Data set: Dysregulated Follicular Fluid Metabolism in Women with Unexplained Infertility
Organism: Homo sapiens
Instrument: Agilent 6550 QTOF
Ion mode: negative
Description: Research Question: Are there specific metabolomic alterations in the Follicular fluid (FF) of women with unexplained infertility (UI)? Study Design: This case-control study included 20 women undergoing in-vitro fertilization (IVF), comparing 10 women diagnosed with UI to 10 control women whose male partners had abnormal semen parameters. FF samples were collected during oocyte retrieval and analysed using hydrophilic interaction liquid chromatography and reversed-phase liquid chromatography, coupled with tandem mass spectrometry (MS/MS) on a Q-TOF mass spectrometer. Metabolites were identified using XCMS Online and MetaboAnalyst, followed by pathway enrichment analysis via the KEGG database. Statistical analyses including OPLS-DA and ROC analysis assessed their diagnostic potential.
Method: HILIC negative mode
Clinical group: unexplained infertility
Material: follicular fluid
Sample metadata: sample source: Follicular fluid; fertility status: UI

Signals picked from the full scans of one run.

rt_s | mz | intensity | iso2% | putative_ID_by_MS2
57 | 655.498 | 1.5e4 | - |
57 | 629.483 | 9.2e3 | - |
57 | 653.483 | 6.3e3 | - |
61 | 671.261 | 1.2e5 | - |
61 | 223.024 | 9.0e3 | - |
66 | 643.237 | 1.7e6 | 35 |
66 | 374.240 | 6.8e4 | - |
66 | 607.260 | 6.5e4 | - |
66 | 653.264 | 3.6e4 | - |
70 | 716.591 | 3.8e5 | - |
70 | 718.599 | 3.0e5 | 26 |
70 | 337.104 | 2.1e5 | - |
70 | 730.606 | 1.7e5 | - |
70 | 391.091 | 1.1e5 | 29 |
70 | 325.104 | 9.2e4 | - |
70 | 744.620 | 6.7e4 | - |
70 | 483.282 | 2.7e4 | - |
70 | 690.570 | 2.2e4 | - |
70 | 705.585 | 1.8e4 | - |
73 | 792.526 | 3.8e5 | - |
73 | 794.535 | 2.7e5 | 23 |
73 | 820.554 | 2.6e5 | 38 |
73 | 816.525 | 1.9e5 | - |
73 | 818.536 | 1.8e5 | - |
73 | 802.553 | 1.8e5 | - | C43H81NO10P-
73 | 844.554 | 1.3e5 | - |
73 | 830.582 | 1.0e5 | - |
73 | 804.565 | 8.7e4 | 14 |
73 | 846.563 | 7.3e4 | - |
73 | 828.565 | 7.0e4 | - |
73 | 842.535 | 6.5e4 | - |
73 | 321.001 | 5.7e4 | - |
73 | 854.582 | 4.9e4 | - |
73 | 742.532 | 4.1e4 | - |
73 | 827.556 | 3.8e4 | - |
73 | 322.998 | 3.5e4 | - |
73 | 177.052 | 3.2e4 | - |
73 | 281.245 | 3.2e4 | - |
73 | 852.566 | 2.3e4 | - |
73 | 856.595 | 2.2e4 | - |
